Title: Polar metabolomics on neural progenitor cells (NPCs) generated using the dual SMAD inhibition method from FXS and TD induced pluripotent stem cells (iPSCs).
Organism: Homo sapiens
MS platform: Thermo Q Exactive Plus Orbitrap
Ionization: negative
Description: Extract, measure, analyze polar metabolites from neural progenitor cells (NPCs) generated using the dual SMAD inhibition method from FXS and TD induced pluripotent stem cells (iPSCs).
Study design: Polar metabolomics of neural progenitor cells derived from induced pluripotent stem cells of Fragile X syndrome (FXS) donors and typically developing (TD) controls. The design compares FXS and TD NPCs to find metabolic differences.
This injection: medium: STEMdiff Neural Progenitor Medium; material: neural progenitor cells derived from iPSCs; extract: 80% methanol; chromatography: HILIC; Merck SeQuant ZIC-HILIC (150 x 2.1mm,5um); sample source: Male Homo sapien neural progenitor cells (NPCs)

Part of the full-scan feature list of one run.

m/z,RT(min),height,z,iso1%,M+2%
370.868,7.64,1.8e5,-,-,-
130.050,7.66,5.8e5,-,-,-
229.084,7.66,5.1e5,-,-,-
257.115,7.66,3.7e5,-,-,-
115.029,7.66,3.5e5,-,-,-
288.877,7.66,2.6e5,-,-,-
209.059,7.66,2.4e5,-,-,-
160.027,7.66,2.1e5,-,-,-
216.052,7.66,2.0e5,-,-,-
167.045,7.66,1.8e5,-,-,-
223.083,7.66,1.7e5,-,-,-
235.083,7.66,1.5e5,-,-,-
270.076,7.66,1.4e5,-,-,-
229.049,7.67,2.1e5,-,-,-
346.891,7.69,4.8e5,-,-,-
268.061,7.69,1.7e5,-,-,-
286.880,7.69,2.9e5,-,-,-
144.868,7.71,1.2e6,-,-,-
146.045,7.71,4.6e5,-,-,-
72.942,7.71,3.2e5,-,-,-
70.945,7.71,2.5e5,-,-,-
310.902,7.72,2.8e5,-,-,-
366.886,7.72,1.5e5,-,-,-
112.984,7.73,8.0e5,-,-,-
241.084,7.73,6.3e5,-,-,-
80.024,7.73,4.5e5,-,-,-
156.040,7.73,3.9e5,-,-,-
109.003,7.73,3.9e5,-,-,-
106.036,7.73,3.2e5,-,-,-
221.067,7.73,2.9e5,-,-,-
164.065,7.73,2.9e5,-,-,-
129.029,7.73,2.9e5,-,-,-
259.095,7.73,2.9e5,-,-,-
266.081,7.73,2.8e5,-,-,-
243.065,7.73,2.8e5,-,-,-
271.095,7.73,2.7e5,-,-,-
134.054,7.73,2.7e5,-,-,-
136.014,7.73,2.7e5,-,-,-
197.082,7.73,2.6e5,-,-,-
153.041,7.73,2.5e5,-,-,-
